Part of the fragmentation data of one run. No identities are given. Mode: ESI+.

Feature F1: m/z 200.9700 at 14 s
top: 190.989
mid: 200.973, 134.999, 162.994, 172.978, 153.009
low: 141.102, 191.990, 84.960

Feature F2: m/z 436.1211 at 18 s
top: 436.123
low: 84.081, 169.097, 408.294, 72.081, 140.126, 238.243, 106.932, 57.911

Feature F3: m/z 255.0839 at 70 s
top: 255.084
mid: 84.081, 110.071
low: 142.115, 131.128

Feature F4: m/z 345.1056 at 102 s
top: 345.106
mid: 70.066
low: 186.990, 94.011, 84.080

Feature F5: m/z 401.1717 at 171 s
top: 401.170
high: 86.096, 84.081, 70.065, 72.081
mid: 129.103

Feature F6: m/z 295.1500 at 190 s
top: 295.149
mid: 249.075, 84.081
low: 81.070, 153.018, 192.118, 120.081

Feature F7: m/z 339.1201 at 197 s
top: 339.121
low: 321.167, 84.081, 93.070, 91.913, 108.949, 192.805, 178.846

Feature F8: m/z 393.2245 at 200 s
top: 393.228
mid: 70.065
low: 84.081, 120.081, 86.097, 72.081, 332.230, 137.046, 198.783, 77.014, 53.961

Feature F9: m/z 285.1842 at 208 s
top: 239.180, 145.101, 169.101, 84.081
high: 183.117, 95.086, 133.101, 131.086, 130.150, 143.087, 69.070, 107.085, 91.055, 157.101, 188.864

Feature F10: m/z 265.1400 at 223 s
top: 265.139
mid: 81.070, 95.086, 67.055, 247.170, 93.070, 109.101, 139.075
low: 79.054, 107.086, 91.054, 153.091, 149.095, 145.102

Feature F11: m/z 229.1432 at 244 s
top: 159.117, 70.065
high: 119.086, 173.097, 211.148, 173.133, 91.913, 171.116, 183.117, 159.081, 185.132, 64.964

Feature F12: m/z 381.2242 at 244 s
top: 381.224
low: 95.086, 147.117, 159.117, 119.086, 81.070, 74.071, 84.080, 324.666, 121.101, 67.054, 110.998, 89.094, 77.872

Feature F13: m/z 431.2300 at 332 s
top: 431.234
low: 91.914, 107.086, 159.117, 70.901, 142.928, 165.054

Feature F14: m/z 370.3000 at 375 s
top: 370.296
mid: 95.086, 109.101, 328.286, 81.070, 60.045
low: 135.117, 277.135, 294.962, 331.114, 67.055, 57.935, 302.823

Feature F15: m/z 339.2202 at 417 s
top: 339.221
high: 321.210
low: 56.965, 321.246

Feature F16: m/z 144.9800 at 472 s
top: 121.966
mid: 62.929, 103.956

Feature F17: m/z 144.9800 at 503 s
top: 121.966
mid: 62.929, 103.956

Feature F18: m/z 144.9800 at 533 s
top: 121.966
mid: 62.929, 103.956

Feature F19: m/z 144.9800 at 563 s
top: 121.966
mid: 62.929, 103.956

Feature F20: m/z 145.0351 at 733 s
top: 122.019
mid: 121.966, 84.960
low: 97.008, 62.929, 140.030

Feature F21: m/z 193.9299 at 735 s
top: 135.044
mid: 58.066, 188.924, 193.930
low: 84.960, 111.968

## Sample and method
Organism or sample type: Mus musculus
Instrument: Q Exactive
Preparation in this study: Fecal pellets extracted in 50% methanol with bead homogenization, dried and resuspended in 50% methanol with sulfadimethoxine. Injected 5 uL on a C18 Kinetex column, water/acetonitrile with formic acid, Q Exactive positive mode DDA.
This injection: setting: chronic disruption of rhythms; social defeat: SHC; time: day -1; method: C18 reverse phase, positive mode, Q Exactive; material: feces; latitude and longitude as deposited: 40.10 N, 107.25 W; strain: C57BL/6N; treatment: vehicle (borate-buffered saline)
Project: ONR Primary - Stool
MassIVE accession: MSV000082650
